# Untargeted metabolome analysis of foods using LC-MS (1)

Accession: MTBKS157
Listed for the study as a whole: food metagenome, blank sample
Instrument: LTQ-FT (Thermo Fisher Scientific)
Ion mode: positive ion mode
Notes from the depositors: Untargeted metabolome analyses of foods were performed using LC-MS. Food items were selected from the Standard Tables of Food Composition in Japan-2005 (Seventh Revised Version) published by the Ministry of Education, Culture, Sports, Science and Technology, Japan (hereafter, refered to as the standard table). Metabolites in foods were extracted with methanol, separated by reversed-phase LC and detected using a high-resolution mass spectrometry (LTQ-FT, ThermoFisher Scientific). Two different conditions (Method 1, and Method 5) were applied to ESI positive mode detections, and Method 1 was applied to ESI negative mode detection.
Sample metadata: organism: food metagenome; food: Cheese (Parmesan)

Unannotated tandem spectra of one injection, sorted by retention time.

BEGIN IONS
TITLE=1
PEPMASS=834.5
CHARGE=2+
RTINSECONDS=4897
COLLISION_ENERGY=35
468.5 153
553.5 85
562.5 69
604.7 316
673.3 56
689.5 105
698.4 92
699.0 124
740.7 999
784.7 66
1011.5 49
1123.4 168
1124.7 69
1207.8 162
1274.6 95
1395.7 415
1396.7 286
1480.0 154
END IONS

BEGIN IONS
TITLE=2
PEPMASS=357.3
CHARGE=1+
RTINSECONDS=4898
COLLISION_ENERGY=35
175.1 48
201.2 57
215.2 76
221.2 147
229.1 69
235.2 158
243.3 87
247.2 181
249.2 85
261.2 132
263.4 55
275.3 169
283.3 60
301.3 56
311.2 256
321.3 230
339.3 999
340.4 349
END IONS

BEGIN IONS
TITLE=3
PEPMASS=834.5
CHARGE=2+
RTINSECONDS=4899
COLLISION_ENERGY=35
468.1 72
468.9 50
501.8 39
604.3 254
605.0 114
698.6 244
728.4 48
740.7 999
786.5 32
816.4 82
1002.5 62
1123.7 131
1124.7 43
1208.0 58
1274.7 33
1355.8 33
1395.6 375
1396.7 183
END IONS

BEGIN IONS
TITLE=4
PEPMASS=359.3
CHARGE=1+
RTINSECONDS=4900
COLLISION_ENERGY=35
101.9 23
205.2 76
247.2 44
251.4 122
253.2 36
265.2 99
274.5 28
296.4 25
314.6 125
315.8 32
323.0 40
340.6 994
341.4 999
END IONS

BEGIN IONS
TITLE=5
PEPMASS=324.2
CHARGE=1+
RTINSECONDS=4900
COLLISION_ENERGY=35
212.1 26
268.2 999
END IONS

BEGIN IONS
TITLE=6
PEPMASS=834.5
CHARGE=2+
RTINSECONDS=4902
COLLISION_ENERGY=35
468.4 196
604.6 310
605.5 83
623.9 59
689.7 67
690.4 62
698.7 255
707.5 54
740.9 999
741.7 71
1002.7 85
1123.5 200
1124.5 87
1274.7 64
1395.6 185
1396.7 219
1397.7 78
1479.8 60
END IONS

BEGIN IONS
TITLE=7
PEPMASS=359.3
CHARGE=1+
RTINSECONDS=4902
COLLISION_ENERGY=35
131.1 27
148.1 22
177.1 47
205.1 252
239.5 25
247.5 44
251.3 183
262.3 46
265.4 40
291.4 30
299.4 33
323.4 162
335.7 46
340.6 659
341.3 999
341.9 70
342.7 24
END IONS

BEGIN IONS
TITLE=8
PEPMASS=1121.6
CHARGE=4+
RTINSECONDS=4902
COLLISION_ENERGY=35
1940.3 166
1948.1 396
1953.1 119
1955.8 138
1960.6 122
1961.8 280
1962.9 278
1964.7 455
1972.2 133
1973.4 101
1982.0 99
1984.9 101
1991.2 999
1993.5 543
1994.4 178
1995.3 292
1998.7 426
1999.8 185
END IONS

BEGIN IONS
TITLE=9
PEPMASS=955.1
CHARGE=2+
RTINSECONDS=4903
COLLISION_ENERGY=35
622.7 149
682.9 314
683.5 128
785.2 129
810.3 169
818.9 999
819.6 298
937.1 186
1243.7 143
1364.6 288
1395.9 120
1479.8 340
1480.9 171
1636.8 329
1637.9 263
1668.0 114
1855.7 115
1865.7 152
END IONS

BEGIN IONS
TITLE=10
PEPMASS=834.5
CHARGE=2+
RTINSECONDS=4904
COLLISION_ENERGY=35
468.4 87
604.5 392
605.5 135
689.8 157
698.7 440
699.5 89
740.7 999
741.5 394
817.2 96
1123.4 172
1124.6 110
1207.6 81
1208.7 71
1274.7 60
1395.7 452
1396.7 387
1397.8 129
1480.8 111
END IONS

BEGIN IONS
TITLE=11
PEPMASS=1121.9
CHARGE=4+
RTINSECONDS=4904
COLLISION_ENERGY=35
1248.2 251
1303.5 115
1876.5 185
1912.5 284
1922.7 223
1933.6 130
1938.6 124
1941.6 154
1953.8 285
1961.5 261
1970.4 129
1974.9 954
1976.4 173
1981.3 403
1984.3 141
1990.5 245
1992.2 999
1999.3 170
END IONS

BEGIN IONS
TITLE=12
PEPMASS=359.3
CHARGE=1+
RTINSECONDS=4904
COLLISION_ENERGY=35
106.0 34
159.2 38
175.0 27
188.2 46
205.0 149
222.3 28
233.2 33
247.1 60
251.2 253
265.2 82
267.5 39
273.2 48
275.2 33
314.4 45
322.6 35
323.3 72
340.7 866
341.4 999
END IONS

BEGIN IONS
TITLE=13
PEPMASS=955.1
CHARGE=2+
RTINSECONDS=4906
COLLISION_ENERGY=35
683.0 289
810.4 183
819.2 999
882.7 118
936.9 98
938.2 90
1140.4 88
1243.6 126
1283.6 96
1364.8 349
1365.8 77
1395.6 110
1479.8 155
1480.9 108
1580.8 107
1636.8 274
1637.9 194
1910.3 452
END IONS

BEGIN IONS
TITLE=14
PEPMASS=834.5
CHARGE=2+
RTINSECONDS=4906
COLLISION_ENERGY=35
468.4 66
562.3 96
604.4 93
605.0 291
681.0 66
689.2 88
698.8 559
740.8 999
741.6 171
742.4 66
1123.5 219
1124.6 121
1125.6 78
1207.8 77
1274.8 64
1395.6 436
1396.6 367
1397.8 233
END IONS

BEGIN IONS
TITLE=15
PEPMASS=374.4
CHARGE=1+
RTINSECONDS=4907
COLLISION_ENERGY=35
222.9 23
226.9 33
265.3 21
272.7 22
279.8 30
280.4 23
296.9 38
324.9 24
326.4 999
338.5 30
356.5 628
359.0 56
END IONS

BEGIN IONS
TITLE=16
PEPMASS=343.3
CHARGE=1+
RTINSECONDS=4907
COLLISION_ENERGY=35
296.4 171
297.3 105
307.3 61
325.2 999
END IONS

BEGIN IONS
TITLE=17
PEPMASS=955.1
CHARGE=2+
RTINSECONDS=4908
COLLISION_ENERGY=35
412.0 120
622.5 199
683.1 300
801.1 139
810.3 194
819.2 999
935.7 150
936.6 227
937.7 122
1243.8 230
1364.3 149
1365.1 167
1396.0 149
1479.7 193
1480.9 218
1637.1 347
1638.1 307
1850.7 127
END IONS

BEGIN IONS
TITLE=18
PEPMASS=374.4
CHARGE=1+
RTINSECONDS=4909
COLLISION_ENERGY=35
280.5 27
326.4 999
338.6 56
356.5 610
357.3 28
END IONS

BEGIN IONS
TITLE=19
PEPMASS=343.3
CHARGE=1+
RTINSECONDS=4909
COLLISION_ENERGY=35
108.9 24
294.2 26
296.3 165
297.4 107
307.2 56
312.2 47
324.6 109
325.4 999
END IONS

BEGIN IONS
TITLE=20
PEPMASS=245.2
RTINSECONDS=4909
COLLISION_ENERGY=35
80.8 44
84.8 54
86.0 89
101.0 84
149.1 85
151.3 63
158.3 38
176.3 100
180.9 228
197.2 47
199.1 462
210.3 62
217.1 333
227.0 999
228.3 470
236.7 149
245.2 24
END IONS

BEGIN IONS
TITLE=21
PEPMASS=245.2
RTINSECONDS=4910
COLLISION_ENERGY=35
81.1 184
102.9 57
109.0 410
111.2 112
120.2 160
133.2 115
169.2 171
197.4 63
203.0 79
227.1 999
228.0 859
END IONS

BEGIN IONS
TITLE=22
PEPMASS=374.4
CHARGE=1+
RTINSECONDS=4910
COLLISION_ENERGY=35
326.4 999
327.3 25
328.2 22
338.5 49
356.4 558
END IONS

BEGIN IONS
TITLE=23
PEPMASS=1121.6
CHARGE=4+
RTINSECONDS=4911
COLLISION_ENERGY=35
1092.2 62
1247.8 69
1853.1 62
1898.0 138
1925.6 80
1926.6 56
1939.4 83
1947.7 145
1951.8 86
1956.9 73
1966.2 66
1967.2 150
1969.3 69
1980.9 69
1982.1 53
1993.4 69
1995.1 109
1997.8 999
END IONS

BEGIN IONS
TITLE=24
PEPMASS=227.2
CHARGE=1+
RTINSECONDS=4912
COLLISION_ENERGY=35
129.0 36
143.1 59
157.0 64
171.1 45
184.9 24
191.1 423
209.1 999
END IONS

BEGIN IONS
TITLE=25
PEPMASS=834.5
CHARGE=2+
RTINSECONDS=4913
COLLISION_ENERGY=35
468.5 104
469.3 87
553.5 111
604.9 428
690.4 90
698.9 424
700.1 79
741.1 999
742.0 409
791.9 53
817.4 90
1123.7 96
1125.5 96
1208.9 52
1395.9 135
1396.9 268
1397.8 238
1398.8 63
END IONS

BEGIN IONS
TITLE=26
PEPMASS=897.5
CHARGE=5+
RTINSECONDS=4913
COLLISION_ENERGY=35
830.7 67
868.6 140
1063.8 162
1130.0 110
1862.1 76
1893.4 263
1913.1 73
1916.7 70
1941.4 77
1956.0 108
1961.2 270
1962.8 66
1970.2 121
1980.7 71
1984.3 112
1985.6 63
1997.1 999
1998.3 192
END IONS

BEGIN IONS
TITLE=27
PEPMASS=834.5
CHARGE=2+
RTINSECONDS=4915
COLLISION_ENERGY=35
468.5 97
562.6 68
604.7 284
605.6 107
690.0 154
698.9 201
699.8 72
741.2 999
742.1 115
1123.5 62
1124.5 119
1208.7 72
1275.8 57
1395.8 88
1396.7 258
1397.7 199
1398.7 88
1481.0 51
END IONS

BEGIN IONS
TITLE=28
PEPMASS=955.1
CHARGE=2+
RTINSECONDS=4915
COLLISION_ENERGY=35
547.7 166
622.5 222
674.6 272
682.9 368
750.8 178
809.9 223
819.0 999
820.0 136
935.3 141
937.1 158
1207.8 329
1243.6 130
1364.8 398
1637.0 316
1668.0 445
1819.7 228
1879.4 150
1904.1 146
END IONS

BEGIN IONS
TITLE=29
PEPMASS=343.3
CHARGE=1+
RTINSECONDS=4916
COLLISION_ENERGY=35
120.9 21
148.9 22
199.1 22
267.4 26
269.5 34
296.4 67
297.3 44
307.2 102
323.5 20
325.3 999
END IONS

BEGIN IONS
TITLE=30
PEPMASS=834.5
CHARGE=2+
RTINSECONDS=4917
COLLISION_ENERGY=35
468.4 153
471.4 72
604.5 532
605.7 76
638.5 84
672.2 82
689.4 301
698.4 393
728.5 92
740.5 999
816.4 90
899.6 90
1123.6 256
1207.6 275
1274.8 140
1283.8 159
1395.8 729
1479.9 182
END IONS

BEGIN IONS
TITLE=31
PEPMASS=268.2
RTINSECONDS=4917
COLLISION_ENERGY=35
129.9 170
148.0 216
180.0 161
191.0 130
195.0 284
196.0 183
197.9 227
210.7 265
220.5 156
222.0 830
226.2 152
226.8 199
233.3 151
240.4 129
244.9 380
245.8 297
250.1 999
251.2 939
END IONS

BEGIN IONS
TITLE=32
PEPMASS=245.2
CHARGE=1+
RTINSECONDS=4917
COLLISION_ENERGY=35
83.8 20
132.2 111
156.1 90
186.2 28
190.2 43
200.0 552
210.1 20
218.2 97
228.1 999
229.0 29
END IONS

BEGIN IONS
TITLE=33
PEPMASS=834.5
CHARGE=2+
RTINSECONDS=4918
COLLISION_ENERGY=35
468.7 427
469.6 233
604.8 898
689.9 389
698.7 286
699.8 618
740.8 848
741.6 965
742.5 290
773.6 250
1002.8 260
1208.5 253
1275.8 539
1344.8 232
1395.6 210
1396.6 999
1397.7 361
1481.7 220
END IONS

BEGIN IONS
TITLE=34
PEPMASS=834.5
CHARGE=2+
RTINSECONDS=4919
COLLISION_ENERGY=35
468.3 163
553.4 145
562.3 56
604.5 329
678.8 72
689.4 113
698.3 269
740.5 999
816.6 89
935.3 88
1123.5 178
1155.9 58
1207.7 146
1274.7 81
1283.7 75
1377.9 58
1395.8 631
1479.6 53
END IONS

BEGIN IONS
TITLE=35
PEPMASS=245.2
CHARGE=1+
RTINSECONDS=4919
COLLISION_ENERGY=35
84.2 28
132.0 88
146.0 26
156.1 54
190.1 70
200.1 769
202.2 32
218.2 25
228.0 999
228.9 35
END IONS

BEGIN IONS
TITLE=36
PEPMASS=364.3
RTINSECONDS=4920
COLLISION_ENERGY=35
121.1 123
125.2 122
154.9 213
197.3 165
211.2 154
262.5 419
279.1 230
295.0 165
303.9 136
307.1 114
318.1 999
322.0 324
323.1 339
327.9 182
329.5 292
345.9 561
346.9 250
364.6 245
END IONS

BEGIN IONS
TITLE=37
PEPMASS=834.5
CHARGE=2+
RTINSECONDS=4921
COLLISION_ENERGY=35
468.3 136
553.4 106
562.4 209
602.5 59
604.4 903
689.5 216
698.3 274
712.5 77
740.5 999
791.5 53
812.5 67
816.5 179
935.6 82
1123.5 455
1207.8 257
1274.7 154
1283.9 74
1395.8 912
END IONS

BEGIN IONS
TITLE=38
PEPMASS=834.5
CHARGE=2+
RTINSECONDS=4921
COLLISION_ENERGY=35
468.4 108
562.3 69
604.6 390
678.6 36
689.4 115
698.6 207
740.7 999
816.6 81
935.5 44
1123.6 238
1124.6 50
1207.7 100
1208.6 40
1274.6 87
1283.9 52
1395.7 450
1396.7 195
1479.9 74
END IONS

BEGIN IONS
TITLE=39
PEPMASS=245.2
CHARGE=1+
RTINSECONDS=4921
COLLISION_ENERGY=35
83.9 21
156.1 144
200.1 433
210.0 25
218.2 57
219.0 22
228.0 999
229.1 90
END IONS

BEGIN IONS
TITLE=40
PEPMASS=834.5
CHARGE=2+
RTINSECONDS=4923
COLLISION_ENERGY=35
468.3 86
562.4 78
604.6 484
689.6 175
698.6 266
740.7 999
742.0 43
935.5 54
1123.5 117
1124.6 55
1207.7 100
1208.7 66
1274.5 78
1275.7 42
1283.6 72
1395.7 454
1396.7 268
1479.9 57
END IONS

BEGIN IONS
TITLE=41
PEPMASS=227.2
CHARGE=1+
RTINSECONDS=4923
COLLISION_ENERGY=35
144.1 32
171.0 26
172.1 54
192.2 248
200.0 23
210.1 999
END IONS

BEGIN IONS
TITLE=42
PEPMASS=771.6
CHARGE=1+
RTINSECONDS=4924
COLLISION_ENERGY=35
283.0 28
387.4 48
454.2 33
473.5 68
474.6 79
497.3 23
508.9 112
509.6 214
527.4 999
573.4 53
591.4 33
630.7 34
635.3 92
662.2 30
729.6 57
735.0 43
735.9 31
753.2 153
END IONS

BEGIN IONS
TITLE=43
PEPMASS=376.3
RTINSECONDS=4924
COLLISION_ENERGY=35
122.2 33
185.2 29
226.3 32
240.2 40
242.9 28
279.1 25
282.4 31
295.3 65
326.0 30
327.4 999
328.2 120
331.5 25
340.4 52
341.4 102
348.3 34
357.4 570
358.4 161
359.2 114
END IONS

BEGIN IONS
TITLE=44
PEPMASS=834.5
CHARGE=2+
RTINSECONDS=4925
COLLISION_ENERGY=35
468.4 131
562.4 70
604.4 212
605.0 100
689.6 114
698.5 274
740.7 999
813.3 42
935.4 77
1123.5 151
1124.6 67
1207.8 120
1274.6 87
1283.7 45
1395.7 507
1396.8 245
1479.9 48
1480.8 43
END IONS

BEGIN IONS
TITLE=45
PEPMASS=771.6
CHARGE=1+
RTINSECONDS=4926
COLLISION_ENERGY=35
349.0 34
466.3 36
473.4 71
474.4 110
491.4 85
496.3 35
509.4 227
527.4 999
630.6 40
648.5 25
678.3 40
693.1 28
697.6 52
708.3 24
735.3 35
743.9 40
748.2 83
753.3 316
END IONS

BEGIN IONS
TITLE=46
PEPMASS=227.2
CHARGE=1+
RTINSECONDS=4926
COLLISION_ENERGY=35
143.0 22
144.0 25
154.1 25
158.1 31
172.1 49
192.1 275
193.3 21
210.2 999
211.2 24
END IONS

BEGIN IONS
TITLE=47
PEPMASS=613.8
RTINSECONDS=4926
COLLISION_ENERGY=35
296.0 85
359.6 101
424.3 87
432.4 97
455.3 121
457.2 135
474.1 84
499.5 88
504.4 178
507.7 184
524.8 77
530.2 97
546.2 177
553.7 89
570.3 100
577.2 170
595.3 999
596.4 243
END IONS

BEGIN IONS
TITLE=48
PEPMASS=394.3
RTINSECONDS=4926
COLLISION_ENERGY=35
189.2 165
218.1 195
237.2 206
296.4 224
297.2 150
299.9 159
321.9 241
324.7 210
334.1 280
341.8 286
345.3 158
348.4 381
353.1 195
358.4 317
367.1 367
370.9 351
376.3 999
377.5 396
END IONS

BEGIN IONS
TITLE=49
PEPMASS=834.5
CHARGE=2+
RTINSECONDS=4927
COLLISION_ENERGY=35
468.4 109
604.7 532
605.5 84
689.7 156
698.6 321
699.6 63
740.4 701
741.1 999
817.3 61
935.5 68
1123.6 192
1124.7 106
1207.5 85
1274.7 69
1283.7 69
1395.7 461
1396.8 267
1397.9 120
END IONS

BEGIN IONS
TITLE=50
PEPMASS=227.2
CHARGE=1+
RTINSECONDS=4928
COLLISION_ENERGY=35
143.3 21
144.0 22
158.0 23
168.0 24
172.1 31
182.2 20
192.2 227
210.2 999
END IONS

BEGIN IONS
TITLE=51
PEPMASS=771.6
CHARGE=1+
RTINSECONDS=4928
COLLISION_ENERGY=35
283.2 41
473.4 74
474.4 97
491.3 45
493.0 37
509.4 305
527.4 999
597.5 26
640.6 21
658.4 21
684.5 23
725.6 32
733.2 25
753.1 151
754.7 26
END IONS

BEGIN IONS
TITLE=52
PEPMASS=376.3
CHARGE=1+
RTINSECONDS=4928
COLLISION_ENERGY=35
118.0 50
155.0 39
158.8 29
213.3 34
234.3 26
240.4 33
289.2 28
295.3 88
301.3 38
317.2 118
326.3 43
327.5 999
341.3 294
348.7 28
353.6 37
357.5 542
358.4 270
359.2 130
END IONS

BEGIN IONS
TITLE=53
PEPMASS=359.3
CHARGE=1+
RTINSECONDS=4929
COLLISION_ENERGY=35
120.8 29
165.3 46
205.0 175
240.9 41
247.1 38
251.2 272
258.2 32
265.3 202
267.3 23
305.3 38
311.5 23
313.1 68
323.3 40
324.6 23
331.7 23
340.8 490
341.4 999
342.3 37
END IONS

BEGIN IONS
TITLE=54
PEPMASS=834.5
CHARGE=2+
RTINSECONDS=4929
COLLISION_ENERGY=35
468.4 138
562.4 122
604.6 409
689.7 82
698.6 333
728.5 59
740.7 999
741.6 256
816.6 62
1123.5 122
1124.5 73
1207.7 107
1208.8 70
1274.8 59
1395.8 422
1396.8 369
1397.8 112
1479.8 77
END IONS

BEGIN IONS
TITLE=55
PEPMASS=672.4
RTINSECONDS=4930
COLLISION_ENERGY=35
313.4 238
331.3 999
355.4 220
473.4 96
479.5 121
480.4 95
492.6 119
573.5 383
626.8 166
628.5 133
632.2 157
633.9 271
637.4 342
640.5 313
653.4 568
654.5 298
655.5 619
670.4 104
END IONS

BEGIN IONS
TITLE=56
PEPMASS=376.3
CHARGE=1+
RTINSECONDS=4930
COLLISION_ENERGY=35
122.3 33
152.0 38
225.0 23
226.3 23
240.1 79
255.3 22
309.3 22
313.4 47
326.6 181
327.4 999
328.4 70
341.5 76
345.5 35
357.4 434
358.3 141
359.1 147
END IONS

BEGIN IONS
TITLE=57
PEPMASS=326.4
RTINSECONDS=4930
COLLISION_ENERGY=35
184.2 39
186.2 999
187.2 29
269.5 22
308.2 43
END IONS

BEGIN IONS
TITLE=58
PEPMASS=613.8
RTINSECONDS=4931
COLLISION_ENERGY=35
298.6 303
307.5 315
336.7 239
351.2 268
355.4 122
363.3 148
365.2 172
369.1 435
411.6 329
485.5 408
497.3 195
498.4 257
539.5 236
546.3 330
567.2 309
577.4 178
595.4 999
596.2 569
END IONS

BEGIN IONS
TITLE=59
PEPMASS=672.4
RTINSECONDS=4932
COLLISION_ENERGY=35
262.5 72
313.4 494
331.1 371
355.2 146
356.4 115
473.3 91
492.8 127
514.3 96
549.4 280
563.2 107
570.4 118
585.2 109
606.8 175
626.8 99
630.8 175
640.1 237
654.7 999
655.6 217
END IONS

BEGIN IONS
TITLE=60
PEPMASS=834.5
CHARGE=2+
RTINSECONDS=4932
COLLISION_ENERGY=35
468.4 144
562.6 76
604.6 357
605.5 42
689.8 74
698.6 320
740.7 999
741.6 189
1123.4 145
1124.4 80
1207.7 145
1274.7 94
1275.9 60
1283.8 51
1284.9 62
1395.8 342
1396.8 238
1397.8 92
END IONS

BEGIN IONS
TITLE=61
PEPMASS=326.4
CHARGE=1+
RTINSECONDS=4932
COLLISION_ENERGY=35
184.3 32
186.2 999
308.1 21
END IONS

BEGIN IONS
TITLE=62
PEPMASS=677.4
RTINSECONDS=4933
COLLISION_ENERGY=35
515.4 999
516.4 78
END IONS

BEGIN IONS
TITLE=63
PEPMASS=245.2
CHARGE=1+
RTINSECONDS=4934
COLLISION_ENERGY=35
70.0 45
86.1 96
120.2 283
147.1 102
151.1 103
163.0 35
174.9 83
185.0 29
188.9 146
198.2 104
199.0 143
216.0 63
217.2 257
227.2 999
228.2 602
END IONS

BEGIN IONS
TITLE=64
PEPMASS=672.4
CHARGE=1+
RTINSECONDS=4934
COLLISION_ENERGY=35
254.6 112
313.3 227
331.1 999
356.4 141
401.0 102
426.3 108
492.6 86
502.7 86
523.9 110
573.3 120
609.7 103
626.3 144
627.7 129
637.2 207
640.3 309
653.2 154
653.9 93
655.0 598
END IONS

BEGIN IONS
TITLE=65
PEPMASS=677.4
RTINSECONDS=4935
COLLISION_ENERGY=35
515.5 999
516.4 113
END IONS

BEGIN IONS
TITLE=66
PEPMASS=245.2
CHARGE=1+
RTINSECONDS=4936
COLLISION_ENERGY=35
84.0 41
113.0 21
120.0 177
133.2 25
147.1 162
150.9 23
153.9 49
175.2 32
189.1 135
199.1 168
203.2 159
203.9 37
209.2 45
217.3 243
227.2 999
228.2 55
END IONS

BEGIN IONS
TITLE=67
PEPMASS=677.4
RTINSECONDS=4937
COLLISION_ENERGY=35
515.4 999
516.4 137
END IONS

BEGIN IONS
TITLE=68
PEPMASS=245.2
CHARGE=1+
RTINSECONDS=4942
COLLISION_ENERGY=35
132.2 44
156.0 84
174.2 33
200.0 291
217.9 23
228.1 999
229.2 72
END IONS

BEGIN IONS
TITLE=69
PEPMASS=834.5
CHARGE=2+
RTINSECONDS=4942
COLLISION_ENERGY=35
468.3 174
553.5 49
562.4 136
604.4 439
664.4 48
689.4 57
698.6 193
711.6 47
740.5 999
816.3 169
899.6 59
1002.7 71
1123.5 401
1207.8 185
1274.6 74
1283.6 120
1395.9 617
1480.0 130
END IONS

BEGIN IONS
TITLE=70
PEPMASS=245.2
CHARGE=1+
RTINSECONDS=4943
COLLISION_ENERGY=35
84.1 35
85.2 26
156.0 75
176.9 25
196.8 32
198.1 24
200.1 491
228.1 999
229.2 108
END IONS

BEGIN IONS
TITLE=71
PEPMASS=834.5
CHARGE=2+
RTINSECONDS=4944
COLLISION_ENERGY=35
468.3 70
587.4 53
604.5 338
673.5 54
698.4 160
728.6 58
740.6 999
741.5 62
791.4 38
816.4 75
935.5 68
940.4 46
1003.0 35
1123.6 170
1207.8 140
1274.8 87
1377.8 40
1395.8 490
END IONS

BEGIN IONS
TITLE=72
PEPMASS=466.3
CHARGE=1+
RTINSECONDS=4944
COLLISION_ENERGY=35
325.3 509
395.9 34
405.2 48
448.2 999
END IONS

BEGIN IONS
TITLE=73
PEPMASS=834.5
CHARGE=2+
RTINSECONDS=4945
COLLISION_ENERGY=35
468.5 109
540.3 47
604.4 356
689.4 135
698.4 238
712.6 46
740.4 999
741.5 76
796.1 44
798.2 47
935.4 67
1123.6 269
1155.2 43
1207.7 93
1274.5 121
1283.8 78
1395.8 686
1480.2 70
END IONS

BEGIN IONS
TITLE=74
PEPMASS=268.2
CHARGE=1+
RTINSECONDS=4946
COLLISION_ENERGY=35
136.1 101
179.5 196
184.3 111
192.0 178
208.3 635
210.3 229
212.3 750
221.6 102
222.4 185
223.3 149
226.9 247
232.2 208
232.8 139
237.2 111
240.4 151
245.0 371
250.1 999
251.2 471
END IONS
